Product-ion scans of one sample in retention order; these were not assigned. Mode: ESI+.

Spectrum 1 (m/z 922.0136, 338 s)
#Product m/z	Rel. Int.
922.012	100
184.073	11
269.184	9
391.207	4
262.116	4
540.270	4
185.101	4
444.276	3
567.352	3
662.155	3
270.138	3
409.964	3
882.522	3
262.217	3
790.074	3
186.091	3
497.267	3
192.080	3
648.092	3
653.351	3
758.407	3

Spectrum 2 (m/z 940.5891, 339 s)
#Product m/z	Rel. Int.
374.206	100
282.182	69
655.382	46
395.264	39
289.155	31
480.316	27
375.211	22
656.382	17
853.526	14
768.463	13
481.322	11
346.212	11
283.185	11
471.261	9
396.269	9
197.131	9
570.334	8
567.386	7
769.467	6
854.537	6
120.085	6
571.332	5
169.137	5
347.217	5
367.271	5
376.212	4
472.266	4
855.534	3

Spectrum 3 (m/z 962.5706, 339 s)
#Product m/z	Rel. Int.
962.571	100
282.180	5
341.188	4
368.257	4
257.130	3
567.347	3
441.255	2
737.471	2
753.417	2
256.123	2
509.322	2
440.249	2
768.499	2
769.484	2
340.196	2
590.370	2
169.128	2
343.131	2
541.269	2
245.107	2
667.384	2
299.069	2
182.161	2
201.151	2
622.241	2
756.487	2
199.108	2
454.319	2

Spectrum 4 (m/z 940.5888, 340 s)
#Product m/z	Rel. Int.
374.207	100
282.182	71
395.264	33
655.380	31
289.154	23
375.212	19
480.322	18
283.181	12
346.213	10
570.333	10
197.129	10
853.507	9
656.387	9
396.270	8
120.084	8
567.382	7
768.464	7
471.257	7
854.526	6
169.136	5
290.152	5
481.330	5
367.265	4
657.377	4
347.212	4
376.218	3
769.453	3
568.386	3

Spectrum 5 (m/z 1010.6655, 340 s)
#Product m/z	Rel. Int.
453.304	100
638.386	70
723.443	49
368.249	45
425.275	45
724.440	40
780.465	40
340.217	33
539.317	32
512.278	29
510.326	27
567.356	24
893.551	23
540.322	22
454.309	21
467.320	20
639.382	19
894.561	19
781.462	19
269.189	19
382.274	14
581.381	13
482.305	12
680.443	11
511.332	10
782.523	10
341.229	10
242.146	10

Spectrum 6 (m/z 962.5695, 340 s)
#Product m/z	Rel. Int.
962.570	100
193.094	10
199.108	10
441.255	9
282.175	9
453.308	8
791.469	8
666.427	8
567.344	8
171.121	8
429.220	8
440.255	7
674.339	7
285.033	7
299.171	7
768.502	7
371.201	6
256.995	6
306.149	6
395.267	6
285.193	6
767.523	6
261.192	6
414.159	6
653.371	6
165.037	6
356.205	6
369.213	6

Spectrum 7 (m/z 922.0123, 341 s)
#Product m/z	Rel. Int.
922.013	100
184.071	13
305.177	9
595.317	9
677.974	8
453.301	8
644.005	7
357.150	7
353.163	5
149.046	5
303.141	5
185.101	4
349.849	4
451.147	4
688.204	4
301.174	4
522.211	4
300.247	4
523.313	4
505.310	4
753.418	4
340.267	4
221.140	4
439.069	4
731.279	4
247.084	4
329.185	4
206.908	3

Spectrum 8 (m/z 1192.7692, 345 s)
#Product m/z	Rel. Int.
751.472	100
453.304	91
752.475	56
666.419	50
567.357	36
964.579	31
368.255	30
965.594	23
510.330	21
667.421	18
384.220	15
454.306	15
865.531	14
808.497	14
809.496	13
866.514	13
512.284	13
1077.680	12
568.350	12
340.258	11
753.494	10
722.470	10
299.172	10
683.423	8
626.405	8
370.225	7
569.338	7
265.127	6

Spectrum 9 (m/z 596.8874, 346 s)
#Product m/z	Rel. Int.
269.187	100
368.253	56
212.163	39
214.121	23
453.307	22
340.261	21
242.151	21
299.180	19
270.196	17
369.259	16
271.172	16
413.219	14
184.172	13
512.271	13
200.105	12
214.087	11
213.174	11
396.265	11
356.197	10
328.198	9
484.277	9
229.189	9
300.173	9
386.223	9
231.217	9
257.132	8
384.250	8
385.224	8

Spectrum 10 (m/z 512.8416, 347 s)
#Product m/z	Rel. Int.
255.171	100
354.239	84
198.153	72
299.168	68
326.244	60
118.129	51
282.181	51
356.197	50
441.279	46
242.152	45
129.108	41
367.235	40
243.145	40
271.139	34
439.289	30
271.177	29
384.224	27
257.125	24
469.275	23
370.213	23
328.194	20
441.247	18
300.175	18
231.207	17
171.116	16
199.151	16
270.218	15
214.119	15

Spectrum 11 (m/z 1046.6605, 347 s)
#Product m/z	Rel. Int.
1046.665	100
355.244	4
311.173	4
439.297	3
467.315	3
652.408	3
738.506	3
961.603	3
277.011	3
796.504	3
273.108	3
476.223	3
568.334	3
795.511	3
384.203	2
118.130	2
987.468	2
699.169	2
183.154	2
354.198	2
734.874	2
739.457	2
477.216	2
497.312	2
245.155	2
442.223	2
935.845	2
383.234	2

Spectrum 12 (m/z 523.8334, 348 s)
#Product m/z	Rel. Int.
184.074	100
521.342	20
212.168	19
185.081	18
104.115	17
255.178	16
270.190	12
184.177	10
198.155	10
340.258	10
118.129	10
247.078	10
269.190	9
354.198	8
515.301	8
397.724	8
116.107	7
186.082	7
249.167	7
97.106	7
261.186	7
325.151	7
522.269	7
185.134	7
354.235	7
134.985	7
156.094	7
463.221	7

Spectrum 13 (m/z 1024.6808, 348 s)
#Product m/z	Rel. Int.
453.305	100
368.254	90
439.290	61
737.455	61
553.334	59
652.403	50
794.478	37
666.416	36
567.347	34
738.463	30
269.183	30
354.239	29
454.309	29
340.258	25
907.555	24
369.259	23
653.405	21
496.311	20
510.325	19
554.341	18
455.258	14
427.264	14
440.294	14
568.353	13
212.164	13
299.172	13
795.480	12
667.418	12

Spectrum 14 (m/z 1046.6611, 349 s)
#Product m/z	Rel. Int.
1046.663	100
167.086	5
543.319	4
153.069	4
101.075	4
242.148	4
555.339	4
601.340	3
221.086	3
598.821	3
183.166	3
855.272	3
252.939	3
120.084	3
695.486	3
739.413	3
1044.665	3
357.137	3
573.388	3
722.399	3
973.462	3
653.211	3
891.023	3
211.145	3
214.084	3
104.104	3
140.070	3
172.024	3

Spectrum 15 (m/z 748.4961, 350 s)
#Product m/z	Rel. Int.
748.492	100
184.076	35
605.542	6
105.041	4
245.221	4
357.143	3
155.090	3
243.147	3
606.556	3
465.185	3
563.503	3
138.056	3
159.115	3
117.075	3
217.076	3
249.111	3
183.114	3
263.164	3
731.423	3
142.073	3
509.769	3
540.332	2
340.263	2
352.337	2
503.013	2
666.971	2
567.339	2
467.382	2

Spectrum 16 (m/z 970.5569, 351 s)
#Product m/z	Rel. Int.
769.484	100
440.252	59
355.198	50
770.488	34
653.357	33
738.418	26
270.139	19
654.364	17
441.248	16
282.182	16
652.358	13
771.490	11
375.221	10
751.469	10
488.308	9
568.299	9
603.324	7
246.182	7
739.404	7
433.210	7
731.368	6
395.273	6
655.372	6
356.200	6
740.410	5
197.131	5
351.092	5
769.417	5

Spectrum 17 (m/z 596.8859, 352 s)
#Product m/z	Rel. Int.
269.183	100
368.255	84
212.167	73
340.261	27
453.307	27
214.117	25
270.187	22
213.169	21
512.285	19
129.104	17
299.170	14
341.263	14
215.121	13
369.254	13
229.191	12
513.286	12
413.217	11
356.188	11
271.153	10
310.211	10
300.166	9
370.262	9
484.287	9
409.219	9
384.233	9
201.156	8
395.260	8
485.294	8

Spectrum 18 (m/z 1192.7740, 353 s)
#Product m/z	Rel. Int.
751.468	100
453.304	72
666.419	47
752.472	40
567.350	36
964.582	28
667.417	23
368.256	21
865.539	18
510.323	18
454.311	17
568.355	15
1077.705	15
965.580	13
865.494	13
540.314	11
512.284	11
384.233	10
455.256	9
1077.661	9
753.465	9
369.255	9
966.610	8
626.388	8
511.330	8
808.489	7
1078.682	7
668.422	7

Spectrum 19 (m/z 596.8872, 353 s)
#Product m/z	Rel. Int.
269.186	100
212.166	66
368.254	56
340.257	45
299.174	43
229.193	41
453.302	26
270.191	21
427.232	18
369.259	17
214.122	16
512.281	16
310.205	14
271.175	14
385.217	13
271.140	13
242.151	12
395.259	12
197.128	11
484.283	11
327.205	11
129.106	11
300.170	11
356.190	11
455.312	10
409.280	9
328.161	9
399.235	9

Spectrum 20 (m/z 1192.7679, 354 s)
#Product m/z	Rel. Int.
453.305	100
751.469	80
666.420	50
752.476	44
964.590	31
567.351	25
965.589	17
667.427	17
865.519	15
808.490	15
1077.673	14
568.349	13
454.312	13
540.309	13
368.258	13
511.340	11
740.469	9
866.522	9
510.320	9
753.457	9
512.297	8
867.520	8
741.463	7
384.225	7
1078.642	7
723.448	7
455.257	6
369.252	6

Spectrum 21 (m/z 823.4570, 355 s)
#Product m/z	Rel. Int.
257.113	100
370.198	97
455.248	51
369.216	35
371.198	31
284.158	27
184.073	26
342.202	21
456.255	15
128.075	14
258.117	14
270.145	12
266.149	11
272.165	9
355.199	7
256.155	6
356.202	6
102.063	6
792.375	6
197.131	6
230.248	6
480.334	6
204.070	5
246.940	5
438.019	5
169.104	5
271.127	5
526.209	5

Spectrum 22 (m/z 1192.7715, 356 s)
#Product m/z	Rel. Int.
453.306	100
751.474	98
567.353	59
666.417	58
752.466	53
964.584	46
368.255	28
568.350	21
865.518	21
965.592	18
454.307	15
512.279	15
510.337	15
667.433	14
966.604	13
369.258	13
1077.667	12
753.492	11
981.606	10
808.500	10
866.512	9
598.333	8
1078.695	8
753.428	7
626.373	7
455.261	6
483.281	6
454.264	6

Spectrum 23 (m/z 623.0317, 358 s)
#Product m/z	Rel. Int.
540.005	100
623.033	94
477.989	39
558.016	33
475.993	25
393.969	22
455.987	19
413.975	15
415.971	14
541.009	14
331.953	13
351.961	9
289.942	6
457.983	5
290.927	5
291.939	5
478.990	4
559.017	4
311.946	4
329.958	4
353.954	4
287.948	4
204.976	4
269.939	4
373.966	4

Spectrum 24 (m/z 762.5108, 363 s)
#Product m/z	Rel. Int.
762.513	100
184.075	33
355.197	5
270.150	4
282.181	2
185.079	2
744.490	2
199.111	2
468.288	2
395.268	2
537.295	1
240.099	1
328.203	1
212.168	1
745.508	1
760.590	1
650.370	1
185.132	1
149.097	1
505.342	1
203.124	1
617.398	1
269.184	1
167.112	1
371.163	1
746.469	1
561.348	1
367.274	1

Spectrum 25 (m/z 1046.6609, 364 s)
#Product m/z	Rel. Int.
1046.665	100
453.306	2
368.255	1
454.308	1
752.475	1
666.424	1
184.073	1
751.484	1
455.320	1
544.334	1
909.568	1
667.416	1
567.358	1
522.353	1
568.370	1
809.514	1
531.821	1
908.570	1
1044.659	1

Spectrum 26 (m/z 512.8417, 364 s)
#Product m/z	Rel. Int.
269.186	100
212.166	77
368.253	36
299.170	33
184.172	28
356.190	24
271.141	23
340.259	20
271.174	18
118.128	17
129.106	15
427.267	15
270.189	15
214.119	14
453.304	13
342.213	11
370.210	11
257.126	10
353.217	10
200.103	9
243.146	8
455.262	8
186.125	8
242.152	7
169.101	7
369.252	6
213.170	6
357.192	6

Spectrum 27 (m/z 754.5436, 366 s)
#Product m/z	Rel. Int.
368.254	100
467.323	68
340.257	50
255.172	49
524.342	43
184.073	39
369.255	19
341.266	17
355.196	17
468.324	15
270.223	11
525.351	11
736.609	10
453.308	9
256.173	9
468.276	9
469.326	8
212.167	7
184.139	7
237.158	7
751.950	7
439.317	7
208.003	6
199.111	6
164.011	6
736.513	6
752.467	6
118.122	6

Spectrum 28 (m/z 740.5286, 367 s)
#Product m/z	Rel. Int.
368.249	100
269.186	84
453.304	73
212.169	44
340.255	34
184.076	32
283.204	31
129.105	27
510.323	27
184.169	18
299.169	16
511.327	15
412.252	14
270.145	13
511.364	12
118.127	12
454.307	12
369.258	11
369.205	10
599.503	10
215.178	10
270.188	9
271.142	9
142.086	9
164.933	9
231.207	8
467.324	8
256.125	8

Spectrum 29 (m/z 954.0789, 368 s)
#Product m/z	Rel. Int.
768.500	100
769.501	49
853.478	38
768.423	23
683.377	22
767.479	21
395.263	20
738.418	19
355.194	19
440.251	19
282.184	18
766.480	17
523.315	16
769.430	16
854.486	16
770.485	15
790.484	14
470.258	14
764.468	13
770.434	13
651.387	12
270.141	11
777.460	11
357.175	10
652.385	10
653.359	10
792.481	9
791.492	9

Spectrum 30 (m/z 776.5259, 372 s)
#Product m/z	Rel. Int.
776.528	100
184.075	52
355.197	8
282.186	7
197.126	5
365.128	5
163.117	4
356.203	4
207.107	4
217.155	4
270.146	4
758.489	3
592.502	3
573.491	3
214.125	3
299.163	3
500.081	3
315.154	3
506.365	3
121.104	3
193.116	3
758.581	3
340.259	3
413.283	2
361.220	2
656.364	2
659.853	2
669.472	2

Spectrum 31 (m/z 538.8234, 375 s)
#Product m/z	Rel. Int.
538.823	100
529.818	23
530.319	16
530.822	6
520.813	5
521.313	4
338.688	3
381.214	2
466.269	2
289.154	2
352.195	2
404.734	2
361.197	2
438.236	1
355.199	1
531.321	1
312.670	1
401.725	1
457.263	1
381.718	1
339.190	1
466.770	1
521.811	1
458.253	1
536.610	1
467.263	1
360.187	1
269.185	1

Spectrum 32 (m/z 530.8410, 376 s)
#Product m/z	Rel. Int.
212.166	100
269.187	99
184.171	38
368.254	35
118.127	35
340.256	17
270.187	17
213.166	14
129.106	13
453.303	12
231.202	10
299.174	8
356.193	8
369.258	7
463.266	7
270.216	6
271.140	6
242.148	5
530.833	5
328.198	5
185.177	4
119.130	4
310.208	4
469.285	3
441.277	3
157.134	3
521.828	3
127.111	2

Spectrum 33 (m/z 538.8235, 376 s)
#Product m/z	Rel. Int.
538.823	100
529.820	26
530.320	13
536.615	11
530.818	8
352.195	6
520.806	5
381.217	5
355.200	4
467.262	4
338.684	3
360.186	3
269.184	3
212.167	2
352.699	2
289.154	2
521.322	2
522.809	2
361.705	2
372.211	2
242.287	2
365.142	2
339.185	2
343.189	2
438.236	2
531.319	2
312.672	2
381.717	2

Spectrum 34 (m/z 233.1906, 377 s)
#Product m/z	Rel. Int.
107.054	100
135.084	38
121.068	12
163.114	10
108.057	6
136.087	4
149.097	2
164.118	2

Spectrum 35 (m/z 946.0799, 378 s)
#Product m/z	Rel. Int.
768.498	100
754.480	79
769.495	60
440.249	56
738.415	54
653.362	43
755.485	36
355.198	30
739.417	20
837.483	18
770.499	16
654.365	14
441.248	14
282.182	12
851.499	11
374.239	10
724.399	9
756.484	9
568.307	8
838.490	8
395.264	8
740.417	7
341.180	7
523.320	7
270.144	6
356.200	6
426.233	6
852.506	6

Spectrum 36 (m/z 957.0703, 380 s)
#Product m/z	Rel. Int.
776.466	100
777.467	51
440.249	51
738.415	46
653.363	28
754.485	26
355.197	26
790.482	24
739.422	22
851.503	17
778.471	16
755.485	15
441.253	15
791.475	14
356.198	11
654.369	11
769.493	10
768.499	6
740.419	6
852.500	6
792.471	5
282.182	5
568.312	5
724.401	5
270.147	5
938.533	4
756.493	4
228.170	4

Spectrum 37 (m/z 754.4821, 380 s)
#Product m/z	Rel. Int.
282.181	100
453.307	100
368.254	79
269.187	49
754.479	41
197.131	33
524.345	32
340.257	29
381.249	28
212.165	25
454.308	24
184.076	20
169.137	19
369.260	16
374.239	16
283.184	16
356.228	15
509.308	15
270.189	14
313.189	14
382.264	12
353.254	12
357.218	11
736.601	11
242.151	10
246.178	10
185.132	10
525.343	9

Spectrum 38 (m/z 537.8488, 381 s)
#Product m/z	Rel. Int.
226.182	100
283.201	91
198.187	65
118.127	33
382.268	27
284.206	17
354.273	13
227.184	13
199.192	10
529.822	8
299.171	8
467.321	8
231.208	7
129.107	6
383.272	6
270.217	6
356.192	5
242.150	5
310.212	4
157.104	4
441.244	4
336.262	4
256.163	4
463.265	3
468.328	3

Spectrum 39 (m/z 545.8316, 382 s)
#Product m/z	Rel. Int.
545.830	100
536.825	27
537.328	14
537.824	6
527.820	6
528.320	4
345.695	4
226.182	4
388.225	4
404.735	3
473.272	3
296.161	3
336.693	2
368.210	2
312.669	2
395.724	2
355.199	2
388.727	2
408.728	2
359.204	2
538.829	2
360.203	2
297.157	1
351.185	1
474.264	1
379.217	1
337.688	1
542.835	1

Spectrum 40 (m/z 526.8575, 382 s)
#Product m/z	Rel. Int.
226.180	100
283.201	99
198.186	57
299.170	39
382.267	31
356.193	29
384.223	18
118.127	16
284.206	16
383.273	15
328.196	14
467.325	14
227.182	14
257.125	13
271.141	12
271.177	12
354.275	12
214.121	11
199.190	10
441.283	10
129.107	10
367.231	10
469.275	10
173.099	9
143.120	9
282.182	9
342.219	9
242.150	9

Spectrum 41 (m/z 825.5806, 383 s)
#Product m/z	Rel. Int.
340.222	100
453.307	65
269.187	32
538.360	29
595.380	21
341.224	18
454.308	15
212.164	12
539.365	11
312.228	9
596.381	8
256.168	5
184.075	5
270.188	4
708.468	3
327.201	3
242.154	3
540.360	3
597.380	2
214.154	2
384.222	2
118.129	2
425.303	2

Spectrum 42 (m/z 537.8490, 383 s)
#Product m/z	Rel. Int.
226.179	100
198.188	73
283.199	44
242.146	23
382.272	21
118.126	19
271.174	13
354.272	12
301.143	11
535.293	11
284.204	10
529.820	9
283.095	8
142.067	8
213.202	8
467.780	8
528.854	8
356.195	8
372.204	7
338.686	7
414.713	7
441.275	7
463.263	7
298.970	7
455.151	7
139.115	7
254.297	6
536.297	6

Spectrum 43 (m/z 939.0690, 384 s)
#Product m/z	Rel. Int.
768.498	100
755.469	63
769.498	48
837.483	39
752.429	37
341.184	34
756.471	26
738.421	24
454.269	24
667.378	22
355.196	21
282.180	18
838.486	18
440.250	18
653.364	16
770.500	15
754.479	14
668.381	13
654.362	11
455.276	10
395.268	10
753.432	10
924.516	10
823.466	8
256.130	7
582.322	7
342.183	7
523.324	7

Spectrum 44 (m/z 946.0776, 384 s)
#Product m/z	Rel. Int.
769.493	100
768.498	97
837.485	45
770.494	39
724.399	33
752.433	26
355.198	21
653.363	21
440.253	21
282.182	21
738.419	21
341.181	21
667.380	21
639.349	20
838.489	18
454.266	15
395.264	13
725.415	13
790.481	12
771.486	12
426.240	12
270.146	12
766.483	11
924.512	11
668.379	10
777.450	10
753.432	10
755.476	10

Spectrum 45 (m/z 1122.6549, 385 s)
#Product m/z	Rel. Int.
440.249	100
738.417	68
653.362	68
837.483	55
355.198	54
739.421	31
724.401	31
752.432	29
441.253	28
341.181	27
654.368	24
838.487	23
426.235	20
639.346	20
454.263	19
667.378	17
1122.653	13
270.147	13
753.436	12
725.407	12
568.302	11
924.524	10
1019.583	9
740.417	8
640.346	7
668.377	7
582.320	6
554.293	6

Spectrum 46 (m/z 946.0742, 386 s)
#Product m/z	Rel. Int.
755.468	100
768.499	53
756.471	43
440.250	42
769.493	40
738.415	40
653.364	30
355.198	26
837.487	19
739.421	15
752.432	14
770.494	14
282.182	13
654.366	12
757.473	10
851.503	10
667.379	10
454.266	9
441.254	9
838.487	8
341.180	8
568.307	7
510.292	7
381.248	7
356.200	6
852.504	6
270.145	5
753.436	5

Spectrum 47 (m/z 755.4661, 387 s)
#Product m/z	Rel. Int.
282.181	100
197.129	49
755.466	35
381.249	27
169.136	23
510.293	17
283.184	17
184.075	11
353.252	9
185.131	8
229.155	8
638.350	8
382.253	7
411.224	7
511.292	6
357.211	5
228.173	5
314.169	5
358.200	4
737.454	4
738.438	4
246.181	3
375.222	3
393.210	3
258.106	3
340.187	3
198.131	3
442.231	3

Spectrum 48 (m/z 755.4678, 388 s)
#Product m/z	Rel. Int.
282.181	100
197.129	35
381.250	30
755.468	27
184.075	19
169.137	18
283.183	16
510.293	13
185.131	7
411.223	7
353.254	6
737.608	6
198.134	6
382.256	5
229.158	5
246.180	5
375.225	5
638.351	4
357.208	4
393.211	4
258.110	4
358.201	4
314.171	3
354.259	3
240.100	3
170.139	3
539.282	3
737.452	3

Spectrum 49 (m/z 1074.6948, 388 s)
#Product m/z	Rel. Int.
1074.697	100
653.359	2
724.364	2
1072.710	2
652.612	2
184.071	2
653.631	2
453.318	2
468.331	2
355.192	2
382.271	2
147.042	2
751.490	1
385.177	1
256.300	1
680.442	1
383.277	1
546.343	1
551.221	1
270.310	1
1072.661	1
337.241	1
748.862	1
754.490	1
661.351	1
768.530	1
240.105	1
604.350	1

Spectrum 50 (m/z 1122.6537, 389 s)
#Product m/z	Rel. Int.
752.431	100
837.485	89
667.378	79
454.264	77
341.181	71
838.490	42
753.433	38
668.383	28
440.249	20
1122.659	19
582.325	18
455.268	16
342.185	16
924.524	14
724.404	13
256.129	12
355.198	12
839.492	10
754.438	8
639.348	8
669.384	7
583.326	7
925.515	7
1019.585	6
412.255	6
327.203	5
1020.589	5
808.578	4

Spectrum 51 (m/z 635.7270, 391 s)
#Product m/z	Rel. Int.
355.197	100
270.145	88
282.181	53
199.109	52
440.250	38
299.172	29
384.223	20
197.130	18
356.200	17
395.265	16
271.148	13
242.150	12
441.252	11
523.322	11
357.212	10
169.136	9
374.239	9
214.120	8
283.184	8
412.254	8
497.307	8
481.276	8
229.156	7
327.202	7
566.330	6
128.075	6
339.203	6
612.369	6

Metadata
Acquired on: impact
This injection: run type: blank
Dataset: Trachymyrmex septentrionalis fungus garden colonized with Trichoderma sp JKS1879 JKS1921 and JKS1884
